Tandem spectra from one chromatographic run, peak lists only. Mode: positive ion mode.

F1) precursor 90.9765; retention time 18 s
79.0180 100
88.0231 47
90.9766 92

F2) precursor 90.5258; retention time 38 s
79.0180 100
85.0179 2
85.8953 1
88.0232 49

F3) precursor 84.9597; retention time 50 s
84.9598 100
85.0286 11
85.0397 14
85.0475 10
85.0648 5
85.0762 10
85.0842 2

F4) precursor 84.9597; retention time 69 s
84.9597 100
85.0284 11
85.0396 13
85.0474 10
85.0649 5
85.0760 10

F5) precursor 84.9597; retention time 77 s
84.9597 100
85.0285 11
85.0397 16
85.0475 12
85.0649 7
85.0762 9
85.0843 2

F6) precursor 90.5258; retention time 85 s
79.0180 100
88.0232 57

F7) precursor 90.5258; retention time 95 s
79.0180 100
88.0232 45

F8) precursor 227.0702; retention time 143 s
121.0284 1
131.0126 1
149.0232 20
167.0338 100
227.0701 32

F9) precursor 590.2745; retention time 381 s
95.0490 3
105.0335 100
113.0596 91

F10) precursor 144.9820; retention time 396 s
100.0756 1
100.1120 21
103.9555 12
121.9661 100
144.9822 7

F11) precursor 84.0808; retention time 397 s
77.9885 5
84.0810 100

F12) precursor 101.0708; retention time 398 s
101.0344 26
101.0709 100
101.0788 19
101.1074 7

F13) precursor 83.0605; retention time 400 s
82.9449 37
83.0492 15
83.0605 100

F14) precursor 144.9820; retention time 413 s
100.1121 22
103.9556 13
121.9661 100
144.9821 7

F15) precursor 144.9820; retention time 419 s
80.9394 1
100.1120 27
103.9555 12
121.9661 100
144.9820 7

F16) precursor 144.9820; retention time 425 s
100.1120 20
103.9555 12
121.9660 100
144.9820 7

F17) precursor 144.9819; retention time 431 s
100.1120 16
103.9555 11
121.9661 100
144.9821 7

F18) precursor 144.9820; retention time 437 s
100.1120 16
103.9555 13
121.9661 100
144.9820 8

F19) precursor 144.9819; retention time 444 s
100.1120 16
103.9555 12
121.9661 100
144.9820 8

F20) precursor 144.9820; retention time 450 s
80.9393 1
100.1120 15
103.9555 12
121.9661 100
144.9821 7

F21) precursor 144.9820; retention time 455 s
100.1120 11
103.9555 13
121.9661 100
144.9820 8

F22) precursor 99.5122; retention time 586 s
82.0287 1
82.0652 5
83.0856 4
84.9455 1
87.0036 1
88.0042 100
92.9479 2
97.0095 62

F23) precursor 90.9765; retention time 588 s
79.0180 100
88.0043 29
88.0232 38
89.0019 10
90.9765 11

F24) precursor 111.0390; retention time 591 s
77.9990 5
78.9984 3
79.0180 7
87.0041 44
88.0042 100
90.9476 4
96.0092 3
97.0095 45
99.0134 4
108.9582 2

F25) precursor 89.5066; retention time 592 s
77.9989 8
87.0041 100

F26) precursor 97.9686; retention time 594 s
77.9989 10
86.0064 7
87.0041 100
90.9477 25
96.0093 10

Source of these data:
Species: Homo sapiens
Acquired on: Q Exactive
Study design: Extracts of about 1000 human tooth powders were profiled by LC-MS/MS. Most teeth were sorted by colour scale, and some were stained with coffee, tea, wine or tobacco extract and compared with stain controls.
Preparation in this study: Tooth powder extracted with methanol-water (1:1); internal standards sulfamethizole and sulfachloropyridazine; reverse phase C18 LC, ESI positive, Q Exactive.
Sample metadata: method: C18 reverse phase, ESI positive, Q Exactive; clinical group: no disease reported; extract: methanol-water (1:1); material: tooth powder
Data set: phase2 1000 teeth
Accession: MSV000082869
